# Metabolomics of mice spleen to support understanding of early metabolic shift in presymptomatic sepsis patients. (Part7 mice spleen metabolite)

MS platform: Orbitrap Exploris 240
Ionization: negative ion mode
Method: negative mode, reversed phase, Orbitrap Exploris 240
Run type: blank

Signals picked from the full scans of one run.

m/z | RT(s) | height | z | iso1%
334.824 | 2 | 1.2e5 | - | -
336.822 | 2 | 1.1e5 | - | -
167.928 | 3 | 4.3e5 | - | -
169.925 | 3 | 1.3e5 | - | -
347.832 | 3 | 1.2e5 | - | -
349.829 | 3 | 1.0e5 | - | -
135.902 | 4 | 1.6e6 | - | -
211.918 | 4 | 7.2e5 | - | -
102.949 | 4 | 5.2e5 | - | -
213.915 | 4 | 2.4e5 | - | -
133.907 | 4 | 1.1e5 | - | -
221.947 | 5 | 1.2e6 | 1 | 5
177.957 | 5 | 5.9e5 | - | -
132.868 | 6 | 1.0e6 | - | -
152.979 | 6 | 2.7e5 | - | -
656.715 | 7 | 2.1e5 | 1 | 30
494.790 | 7 | 1.3e5 | - | -
145.931 | 7 | 2.4e6 | - | -
231.932 | 7 | 7.3e5 | - | -
187.942 | 7 | 5.1e5 | - | -
304.869 | 7 | 2.6e5 | - | -
348.859 | 7 | 2.5e5 | - | -
511.793 | 7 | 1.8e5 | 1 | 29
465.787 | 7 | 1.7e5 | 1 | 40
143.935 | 7 | 1.6e5 | - | -
146.939 | 8 | 2.1e6 | - | -
190.928 | 8 | 1.3e6 | - | -
144.943 | 8 | 1.3e5 | - | -
102.949 | 9 | 6.9e5 | 1 | 2
336.859 | 9 | 5.4e5 | - | -
180.900 | 9 | 3.6e5 | - | -
136.910 | 9 | 2.2e5 | - | -
326.830 | 9 | 2.0e5 | 1 | 13
308.864 | 9 | 1.5e5 | - | -
100.905 | 9 | 1.3e5 | - | -
338.859 | 9 | 1.2e5 | - | -
182.897 | 9 | 1.0e5 | - | -
126.881 | 9 | 1.3e5 | - | -
102.934 | 9 | 1.0e5 | - | -
98.907 | 10 | 3.3e5 | - | -
230.766 | 12 | 1.4e5 | - | -
307.856 | 13 | 1.9e5 | - | -
132.868 | 16 | 1.8e6 | - | -
134.865 | 16 | 1.7e6 | - | -
136.863 | 16 | 5.4e5 | - | -
157.872 | 16 | 5.4e5 | - | -
232.764 | 16 | 2.4e5 | - | -
155.874 | 16 | 7.8e5 | - | -
234.761 | 16 | 1.8e5 | - | -
159.869 | 16 | 1.5e5 | - | -
196.941 | 16 | 1.1e5 | - | -
197.940 | 17 | 1.1e5 | - | -
344.866 | 19 | 1.7e5 | 1 | 17
198.936 | 19 | 9.7e5 | - | -
154.947 | 21 | 1.5e5 | - | -
334.838 | 21 | 1.1e5 | 1 | 18
461.795 | 22 | 1.2e5 | - | -
170.941 | 23 | 2.9e5 | - | -
125.873 | 25 | 1.5e6 | - | -
116.928 | 25 | 1.8e5 | - | -
102.949 | 29 | 3.4e5 | - | -
163.941 | 31 | 2.8e5 | - | -
463.794 | 31 | 1.2e5 | - | -
135.902 | 32 | 2.0e6 | - | -
197.902 | 32 | 7.0e5 | - | -
137.899 | 32 | 6.4e5 | - | -
116.928 | 32 | 2.1e5 | - | -
153.913 | 32 | 1.9e5 | - | -
123.902 | 32 | 1.8e5 | - | -
179.936 | 32 | 1.7e5 | - | -
173.926 | 32 | 9.9e4 | - | -
315.864 | 33 | 1.1e5 | - | -
125.873 | 37 | 1.5e6 | - | -
102.949 | 39 | 3.0e5 | - | -
135.902 | 42 | 2.0e6 | - | -
129.936 | 42 | 2.1e5 | - | -
116.928 | 42 | 2.3e5 | - | -
199.899 | 42 | 2.3e5 | - | -
68.996 | 47 | 2.8e5 | - | -
116.928 | 52 | 2.4e5 | - | -
223.902 | 52 | 1.6e5 | - | -
227.894 | 52 | 7.9e5 | 1 | 4
225.897 | 53 | 2.4e6 | - | -
68.996 | 53 | 3.3e5 | - | -
133.907 | 54 | 1.3e5 | - | -
137.899 | 55 | 6.7e5 | - | -
238.875 | 55 | 1.3e5 | - | -
293.885 | 55 | 1.0e5 | - | -
112.986 | 55 | 5.6e5 | 1 | 3
68.996 | 57 | 3.0e5 | - | -
102.949 | 57 | 3.0e5 | - | -
102.949 | 59 | 3.2e5 | - | -
116.928 | 60 | 2.0e5 | - | -
174.956 | 60 | 4.8e6 | 1 | 4
235.926 | 60 | 2.3e6 | 1 | 5
146.961 | 60 | 1.0e6 | - | -
304.914 | 60 | 6.0e5 | - | -
320.886 | 60 | 3.9e5 | - | -
434.872 | 60 | 1.7e5 | - | -
450.844 | 60 | 1.6e5 | - | -
